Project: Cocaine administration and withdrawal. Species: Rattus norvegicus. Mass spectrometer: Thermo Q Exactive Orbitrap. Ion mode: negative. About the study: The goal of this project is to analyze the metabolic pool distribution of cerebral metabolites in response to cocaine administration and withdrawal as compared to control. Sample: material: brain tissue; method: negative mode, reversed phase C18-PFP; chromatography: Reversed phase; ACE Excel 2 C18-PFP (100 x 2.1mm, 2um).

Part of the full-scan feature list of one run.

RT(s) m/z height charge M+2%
147 227.2 8.6e3 - -
147 468.2 8.3e3 - -
147 903.4 6.7e3 1 -
147 997.7 6.3e3 - -
147 127.0 5.8e3 - -
148 351.2 9.5e3 - -
148 998.3 7.5e3 - -
148 997.4 6.9e3 - -
148 576.2 6.9e3 1 -
148 956.7 5.7e3 - -
148 446.2 8.1e3 - -
149 914.8 9.7e3 - -
149 273.1 9.3e3 - -
149 417.3 7.5e3 - -
149 915.8 9.6e3 - -
149 658.4 5.7e3 - -
150 363.1 6.0e3 - -
150 402.2 6.0e3 - -
150 280.1 1.0e4 - -
150 782.7 9.2e3 - -
150 515.2 7.6e3 - -
151 884.7 3.7e4 1 9
151 202.1 2.6e4 1 -
151 926.8 1.3e4 1 27
151 245.2 1.2e4 - -
151 923.5 6.6e3 - -
151 279.2 5.7e3 - -
151 833.7 3.7e4 1 -
151 912.7 2.1e4 1 -
151 126.2 1.8e4 - -
151 845.4 1.1e4 1 -
151 895.7 8.7e3 1 -
151 965.1 6.4e3 1 -
152 221.0 2.6e4 1 -
152 975.6 1.7e4 1 -
152 954.3 1.4e4 1 -
152 548.2 1.3e4 - -
152 844.6 1.1e4 - -
152 864.0 1.1e4 1 -
152 871.3 9.8e3 - -
